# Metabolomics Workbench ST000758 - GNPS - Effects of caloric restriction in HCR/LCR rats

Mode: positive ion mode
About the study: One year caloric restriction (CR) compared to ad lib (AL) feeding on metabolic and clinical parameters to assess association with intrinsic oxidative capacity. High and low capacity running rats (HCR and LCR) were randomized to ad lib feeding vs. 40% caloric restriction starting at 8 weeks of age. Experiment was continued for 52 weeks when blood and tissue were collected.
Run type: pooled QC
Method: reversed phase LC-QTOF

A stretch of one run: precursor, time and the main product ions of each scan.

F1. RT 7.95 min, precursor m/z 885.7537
strong (>30%): 827.686
medium (5-30%): 184.073 825.667
weak (<5%): 765.586 766.592 786.589 824.660 828.661

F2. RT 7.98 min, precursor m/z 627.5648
strong (>30%): 627.573
medium (5-30%): 59.064 353.270 522.458 522.468 592.520

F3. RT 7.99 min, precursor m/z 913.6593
strong (>30%): 219.174 784.528 913.658
medium (5-30%): 184.075 826.661 826.687 840.573 855.698 896.649 896.680
weak (<5%): 264.257 494.345 613.397 616.457 784.499 810.606 826.629 840.593 853.625 854.704 896.664 896.738

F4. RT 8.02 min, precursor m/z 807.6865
strong (>30%): 807.687
medium (5-30%): 624.625 748.618
weak (<5%): 184.073 185.077 313.269 339.290 359.263 388.292 399.250 421.322 577.521 578.512 594.606 666.607

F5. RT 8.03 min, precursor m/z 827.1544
strong (>30%): 184.073 827.155
medium (5-30%): 640.605 643.600 767.606
weak (<5%): 185.076 600.624 618.626 764.584 797.120 824.001

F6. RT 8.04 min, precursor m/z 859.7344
strong (>30%): 801.680
medium (5-30%): 184.073 859.731

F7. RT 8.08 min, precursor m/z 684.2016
strong (>30%): 429.088 684.200
medium (5-30%): 221.084 281.051 341.018 355.070
weak (<5%): 73.049 147.065 149.045 207.032 225.042 266.999 285.010 295.103 324.988 359.028 400.984 445.120 475.002 489.055 682.008

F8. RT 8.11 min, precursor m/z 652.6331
strong (>30%): 355.319 407.319 617.545
medium (5-30%): 59.064 355.276 355.296 379.279 435.346 463.383 547.479 617.570 634.617 643.513
weak (<5%): 519.434 547.460

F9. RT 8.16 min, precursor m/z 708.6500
strong (>30%): 88.113 708.655
medium (5-30%): 667.240 667.257
weak (<5%): 88.076 603.596 648.489 649.591 673.677 691.466 691.579

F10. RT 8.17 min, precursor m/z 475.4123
strong (>30%): 107.050 149.059 167.071 419.352 475.415
medium (5-30%): 71.089 163.113 205.126 363.171
weak (<5%): 57.077 121.064 183.213 432.968

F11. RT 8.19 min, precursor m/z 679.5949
strong (>30%): 679.595
medium (5-30%): 59.064 380.291 381.286 518.444
weak (<5%): 102.130 379.286 382.309

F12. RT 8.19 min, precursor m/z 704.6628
strong (>30%): 59.062 184.070 184.080 185.081 687.633
medium (5-30%): 369.354 589.540
